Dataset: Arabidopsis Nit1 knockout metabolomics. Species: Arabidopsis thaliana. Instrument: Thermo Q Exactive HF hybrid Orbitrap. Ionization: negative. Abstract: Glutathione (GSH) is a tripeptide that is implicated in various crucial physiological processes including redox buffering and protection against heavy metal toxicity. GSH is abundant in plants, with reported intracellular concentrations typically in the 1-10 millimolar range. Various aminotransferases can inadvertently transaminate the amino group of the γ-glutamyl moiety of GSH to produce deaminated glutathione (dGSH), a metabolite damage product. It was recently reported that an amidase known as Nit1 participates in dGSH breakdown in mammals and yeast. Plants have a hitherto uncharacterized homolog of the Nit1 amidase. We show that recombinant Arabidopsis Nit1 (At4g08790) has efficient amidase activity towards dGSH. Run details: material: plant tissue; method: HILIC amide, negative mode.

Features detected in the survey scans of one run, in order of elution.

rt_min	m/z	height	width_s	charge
4.66	146.017	3.8e5	6	-
4.66	255.054	3.6e5	4	-
4.66	61.978	3.2e5	8	-
4.66	130.997	4.0e5	4	-
4.66	166.995	3.3e5	7	-
4.67	116.927	6.6e5	35	-
4.67	240.997	4.1e5	4	-
4.67	259.046	3.2e5	3	-
4.68	83.013	3.9e6	5	-
4.68	385.151	3.2e6	4	1
4.68	147.029	2.4e6	6	1
4.68	391.033	2.1e6	4	1
4.68	115.002	1.7e6	8	-
4.68	124.987	1.5e6	6	-
4.68	73.028	1.2e6	7	-
4.68	287.005	1.1e6	4	-
4.68	275.041	1.1e6	4	-
4.68	322.078	9.4e5	5	-
4.68	63.503	8.1e5	10	-
4.68	390.036	7.9e5	4	-
4.68	400.945	7.6e5	4	-
4.68	194.045	6.7e5	3	-
4.68	86.756	6.5e5	4	-
4.68	418.136	4.6e5	4	-
4.68	155.034	4.6e5	4	-
4.68	373.022	4.1e5	3	-
4.68	154.998	4.0e5	3	-
4.68	154.014	3.6e5	4	-
4.68	101.023	2.5e6	6	1
4.68	100.932	9.3e5	11	-
4.68	67.018	4.5e5	4	-
4.68	63.505	4.1e5	9	-
4.68	174.016	3.9e5	4	-
4.69	208.985	3.6e6	6	1
4.69	132.867	1.7e6	11	-
4.69	130.050	1.3e6	6	-
4.69	87.007	1.3e6	6	-
4.69	134.864	1.1e6	19	-
4.69	430.121	8.8e5	6	-
4.69	245.007	4.9e5	6	-
4.69	136.862	4.7e5	23	-
4.69	122.024	4.4e5	6	-
4.69	357.119	4.3e5	5	-
4.69	189.003	3.8e5	6	-
4.69	140.985	3.4e5	4	-
4.70	414.105	1.5e6	5	1
4.70	259.119	5.8e5	3	-
4.70	396.094	4.0e5	5	-
4.70	359.099	3.8e5	4	-
4.70	284.078	3.5e5	7	-
4.70	290.945	3.4e5	6	-
4.72	237.040	3.7e6	3	1
4.72	330.083	9.8e5	5	-
4.72	281.088	8.2e5	6	-
4.72	521.203	7.0e5	4	1
4.72	272.026	3.8e5	6	-
4.72	369.119	3.4e5	4	-
4.73	83.013	1.9e6	12	-
4.73	115.069	1.3e6	4	-
4.73	399.094	4.6e5	5	-
4.73	305.088	4.1e5	5	-
4.73	347.098	3.9e5	4	-
4.73	222.077	1.9e6	5	1
4.75	130.050	8.2e5	2	-
4.75	458.153	4.8e5	4	-
4.75	367.063	4.1e5	4	-
4.76	243.062	1.9e6	5	1
4.76	197.056	1.2e6	4	1
4.76	289.068	7.9e5	5	1
4.76	306.058	6.0e5	3	-
4.76	345.119	6.0e5	6	-
4.76	194.996	5.9e5	3	-
4.76	356.030	4.5e5	4	-
4.76	164.001	4.4e5	4	-
4.76	85.028	2.6e6	2	-
4.76	165.076	3.2e5	4	-
4.78	312.095	9.7e5	6	-
4.79	147.065	1.9e6	16	-
4.79	625.215	6.4e5	6	-
4.79	213.078	4.2e5	14	-
4.81	85.028	2.4e6	3	-
4.83	147.065	3.8e6	2	1
4.83	91.002	2.0e6	11	-
4.83	304.068	1.5e6	14	-
4.83	101.023	1.3e6	4	1
4.83	133.050	1.1e6	6	-
4.83	321.083	1.1e6	5	1
4.83	349.031	8.2e5	7	-
4.83	124.987	6.9e5	6	-
4.83	379.125	6.5e5	4	1
4.83	179.055	5.6e5	7	-
4.83	275.041	5.1e5	6	-
4.83	176.027	4.7e5	7	-
4.83	331.104	4.6e5	8	1
4.83	327.130	3.9e5	4	1
4.83	173.015	3.8e5	8	-
4.83	173.001	3.6e5	8	-
4.83	211.093	3.2e5	6	-
4.84	71.013	3.0e6	12	-
4.84	385.151	2.7e6	4	1
4.84	444.137	1.8e6	3	1
4.84	89.023	9.5e5	5	-
4.84	325.078	5.5e5	9	-
4.84	174.016	4.6e5	6	-
4.85	172.965	4.0e5	3	-
4.85	263.041	3.7e5	6	-
4.86	147.065	3.6e6	3	-
4.86	254.067	3.5e5	5	-
4.86	228.083	3.3e5	7	-
4.86	113.990	3.1e5	13	1
4.88	311.135	2.4e6	6	1
4.88	433.208	6.2e5	6	1
4.88	335.135	3.7e5	4	-
4.88	179.038	1.7e6	8	1
4.88	161.081	4.6e5	7	-
4.88	353.055	3.8e5	6	-
4.88	449.203	3.8e5	5	-
4.88	158.045	3.7e5	10	-
4.88	190.928	3.3e5	26	-
4.88	105.018	3.1e5	9	-
4.89	339.094	1.7e6	9	-
4.90	551.178	1.9e6	5	1
4.90	100.003	1.0e6	5	-
4.90	371.065	5.0e5	9	1
4.90	324.109	3.5e5	5	-
4.91	89.023	1.7e6	3	-
4.92	112.984	3.8e5	4	-
4.93	115.002	1.7e6	5	1
4.93	429.068	1.6e6	4	1
4.94	469.081	6.8e5	2	-
4.94	352.104	6.0e5	9	-
4.94	163.024	5.6e5	20	-
4.94	139.050	3.2e5	5	-
4.94	229.997	3.1e5	4	1
4.95	89.023	3.5e6	2	1
4.95	577.157	3.3e6	3	1
4.95	117.018	2.9e6	3	1
4.95	372.007	6.1e5	4	1
4.95	381.031	5.6e5	3	1
4.95	162.967	4.1e5	5	-
4.95	640.153	4.0e5	3	1
4.95	740.134	3.3e5	3	-
4.95	88.499	3.2e5	6	-
4.95	623.163	3.2e5	3	1
4.95	189.003	4.3e6	3	1
4.95	117.018	3.4e6	3	1
4.95	161.008	1.4e6	4	1
4.95	224.023	8.3e5	10	-
4.95	165.076	6.9e5	5	1
4.95	351.981	4.5e5	3	-
4.95	379.016	3.8e5	2	-
4.96	324.945	1.3e6	3	1
4.97	89.023	2.5e6	3	1
4.97	341.996	8.9e5	5	-
4.97	430.121	7.3e5	3	1
4.97	117.978	3.6e5	5	-
4.98	454.049	3.1e5	6	-
4.99	291.072	1.8e6	2	1
5.00	339.093	1.2e6	2	1
5.00	173.045	9.1e5	5	-
5.00	371.066	5.1e5	2	1
5.00	325.078	4.2e5	2	-
5.00	337.104	4.1e5	8	1
5.00	383.110	3.8e5	8	-
5.00	309.119	3.5e5	5	-
5.00	121.028	2.1e6	4	1
5.00	625.215	1.4e6	3	1
5.00	119.027	6.4e5	3	-
5.00	611.199	5.0e5	4	1
5.00	119.030	3.3e5	3	-
5.01	214.880	3.5e5	2	-
5.02	187.860	3.5e5	2	-
5.03	132.867	3.8e5	3	-
5.03	551.178	2.0e6	4	1
5.03	71.013	1.7e6	9	-
5.03	100.003	9.0e5	10	-
5.03	101.023	7.1e5	2	-
5.03	115.002	6.8e5	3	-
5.03	175.060	5.9e5	6	-
5.03	355.104	5.6e5	4	1
5.03	184.061	4.0e5	7	-
5.03	304.068	3.2e5	2	-
5.03	614.174	3.1e5	4	-
5.06	75.007	6.6e5	2	-
5.06	242.015	7.6e5	12	-
5.06	72.992	4.8e5	13	-
5.06	581.188	3.3e5	6	1
5.07	103.002	3.2e6	5	-
5.07	399.170	3.1e6	6	-
5.07	277.020	1.3e6	5	-
5.07	224.005	6.1e5	14	-
5.07	416.160	3.8e5	5	-
5.07	205.994	3.4e5	9	-
5.07	214.996	3.3e5	8	-
5.08	91.002	2.1e6	11	-
5.08	75.007	1.2e6	3	-
5.09	212.075	3.8e6	89	-
5.10	132.867	1.2e6	5	-
5.10	134.864	7.8e5	5	-
5.10	400.173	5.7e5	6	-
5.11	111.008	4.4e6	8	-
5.11	577.157	3.8e6	2	1
5.11	156.066	1.8e6	5	1
5.11	85.028	1.7e6	10	-
5.11	318.120	1.4e6	5	1
5.11	640.153	1.1e6	2	1
5.11	189.003	8.6e5	2	1
5.11	406.136	8.5e5	3	1
5.11	381.115	7.8e5	5	-
5.11	354.096	5.1e5	3	-
5.11	114.055	4.5e5	3	-
5.11	136.862	3.4e5	5	-
5.11	623.163	3.3e5	2	-
5.12	261.025	2.3e6	6	1
5.12	122.975	8.0e5	4	-
5.12	379.125	6.7e5	5	1
5.12	433.208	5.8e5	6	1
5.13	281.070	7.3e5	5	1
5.13	297.119	3.7e6	4	1
5.13	414.104	4.5e5	4	1
5.14	91.002	1.9e6	7	-
5.14	319.031	5.3e5	5	1
5.15	89.023	6.2e5	6	-
5.15	100.932	5.8e5	10	-
5.16	197.807	2.4e6	2	-
5.16	195.810	1.9e6	2	-
5.16	71.013	1.3e6	4	-
5.16	199.804	1.1e6	2	-
5.16	351.862	1.0e6	8	-
5.16	353.859	9.3e5	5	1
5.16	542.051	8.6e5	2	1
5.16	165.076	3.9e5	7	-
5.16	115.523	3.8e5	3	-
5.16	315.885	1.3e6	11	-
5.16	160.841	1.1e6	13	-
5.16	162.838	8.8e5	5	-
5.16	421.165	6.0e5	3	1
5.17	96.959	3.2e6	2	-
5.17	100.932	7.3e5	2	-
5.18	99.008	4.9e6	1	-
5.19	129.018	3.9e6	2	-
5.19	239.077	8.8e5	6	1
5.19	477.254	4.6e5	3	-
5.20	487.125	2.0e6	3	1
5.20	301.020	7.4e5	5	1
5.20	164.835	3.7e5	8	-
5.20	99.008	4.5e6	3	-
5.21	457.208	5.7e5	4	1
5.21	209.066	3.7e5	6	-
5.22	129.018	3.7e6	5	-
5.23	322.093	9.3e5	5	1
5.23	421.042	6.5e5	2	-
5.23	89.023	5.5e5	6	-
5.23	311.135	4.8e5	7	1
5.23	85.271	4.2e5	3	-
5.23	438.983	3.6e5	4	-
5.23	250.075	3.3e5	3	-
5.23	134.894	3.3e5	11	-
5.23	440.981	3.1e5	4	-
5.23	335.099	3.2e5	4	-
5.24	96.959	2.1e6	2	-
5.25	297.119	4.6e6	5	1
5.25	255.019	2.3e6	24	-
5.25	395.192	1.0e6	5	1
5.25	63.503	3.7e5	24	-
5.26	557.022	4.8e6	5	1
5.26	299.985	3.1e6	4	-
5.26	100.932	9.1e5	9	-
5.26	315.012	8.1e5	4	-
5.26	194.927	4.6e5	3	-
5.26	98.955	4.0e5	4	-
5.26	474.080	3.9e5	3	-
5.26	119.266	2.3e6	5	-
5.26	87.007	1.6e6	5	-
5.26	119.269	1.2e6	5	-
5.26	223.028	4.9e5	2	-
5.26	119.517	4.8e5	5	-
5.27	169.040	6.4e5	3	1
5.27	95.951	5.5e5	5	-
5.28	241.002	8.4e5	5	-
5.28	446.046	6.8e5	5	1
5.28	320.959	6.8e5	5	-
5.28	559.016	6.7e5	5	-
5.28	379.943	4.8e5	4	-
5.28	575.033	3.6e5	5	-
5.29	187.860	2.5e6	6	1
5.29	85.028	8.7e5	2	-
5.29	317.882	8.6e5	10	-
5.29	256.020	7.2e5	24	-
5.29	185.017	5.3e5	3	-
5.29	214.880	1.7e6	5	-
5.29	302.088	5.7e5	3	1
5.29	216.877	4.9e5	18	-
5.30	241.899	7.3e5	4	-
5.31	197.807	2.2e6	4	-
5.31	195.810	1.8e6	4	-
5.31	96.959	1.7e6	4	-
5.31	199.804	1.1e6	4	-
5.31	71.013	1.0e6	10	-
5.31	351.862	8.9e5	6	1
5.31	355.856	3.1e5	5	-
5.32	128.034	5.0e6	12	-
5.32	99.008	4.4e6	13	-
5.32	129.018	4.2e6	9	-
5.32	111.008	2.4e6	8	-
5.32	347.026	1.4e6	7	1
5.32	365.036	5.2e5	7	-
5.32	89.023	5.2e5	2	-
5.33	327.109	1.2e6	4	1
5.34	554.347	1.3e6	2	1
5.34	83.013	4.1e5	5	-
5.36	447.188	3.6e5	5	1
5.37	133.013	6.2e5	1	-
5.37	481.121	5.8e5	3	1
5.37	89.023	5.8e5	2	-
5.37	292.083	4.3e5	4	-
5.37	311.135	3.2e5	5	1
5.37	175.024	4.7e5	8	-
5.38	325.114	1.3e6	4	1
5.38	400.074	6.3e5	3	1
5.38	475.172	3.7e5	3	-
5.39	132.867	6.4e5	5	-
5.40	194.049	6.5e5	3	-
5.40	363.074	3.5e5	4	-
5.40	492.104	3.0e6	2	1
5.40	119.034	4.2e5	9	-
5.42	441.144	5.8e5	3	1
5.44	149.023	1.1e6	4	1
5.44	71.012	9.4e5	13	-
5.44	679.153	3.4e5	3	1
5.44	91.002	2.0e6	14	-
5.44	84.768	1.7e6	4	-
5.44	179.071	1.2e6	4	1
5.44	84.769	1.0e6	4	-
5.44	531.100	8.0e5	5	1
5.44	436.074	6.7e5	3	1
5.44	248.080	6.3e5	6	-
5.44	85.019	3.1e5	4	-
5.45	115.002	1.6e6	5	-
5.45	437.040	8.4e5	3	-
5.45	164.047	8.2e5	4	-
5.45	120.016	6.3e5	3	-
5.45	89.023	5.8e5	13	-
5.45	497.168	4.4e5	4	1
5.45	805.332	4.2e5	3	-
5.46	96.959	4.2e6	2	-
5.46	385.154	1.2e6	3	1
5.46	307.084	8.8e5	4	1
5.46	438.998	7.7e5	4	-
5.46	122.975	6.5e5	9	-
5.46	560.022	3.7e5	2	-
5.46	120.019	3.6e5	3	-
5.46	270.044	3.5e5	2	-
5.49	319.094	1.1e6	4	1
5.49	151.025	7.2e5	3	-
5.49	499.915	3.7e5	2	-
5.50	187.860	7.3e5	3	-
5.50	189.857	4.3e5	3	-
5.50	160.841	3.6e5	3	-
5.50	162.838	3.6e5	3	-
5.50	514.019	2.2e6	2	1
5.50	197.807	4.5e5	3	-
5.50	195.810	4.2e5	3	-
5.50	438.053	4.1e5	3	1
5.50	502.016	3.4e5	3	-
5.50	869.133	3.1e5	3	1
5.51	108.515	1.0e6	4	-
5.51	108.518	5.4e5	4	-
5.51	326.109	3.5e5	3	-
5.52	96.959	1.9e6	2	-
5.53	134.894	4.8e5	3	-
5.54	114.030	4.9e6	2	1
5.54	97.003	3.6e6	4	1
5.54	250.072	1.7e6	4	1
5.54	645.258	1.2e6	3	1
5.54	158.033	9.0e5	4	1
5.54	100.932	7.2e5	6	-
5.54	140.009	6.6e5	4	-
5.54	103.002	5.8e5	12	-
5.54	457.208	5.0e5	5	1
5.54	315.081	4.7e5	3	-
5.54	221.066	4.5e5	4	-
5.54	325.114	4.2e5	6	-
5.54	287.077	4.1e5	4	-
5.54	193.013	4.0e5	3	-
5.54	518.188	3.7e5	4	1
5.54	211.036	3.4e5	6	-
5.54	267.072	3.4e5	4	-
5.54	372.115	3.1e5	5	-
5.54	613.237	3.3e5	3	1
5.55	91.002	2.0e6	10	-
5.55	478.089	5.8e5	3	1
5.55	116.927	5.6e5	4	-
5.56	133.013	3.1e6	6	-
5.56	365.124	7.6e5	4	1
5.56	115.002	6.1e5	9	-
5.56	220.032	5.3e5	3	-
5.56	237.040	3.6e5	9	-
5.57	133.013	3.5e6	2	-
5.57	319.067	1.4e6	4	1
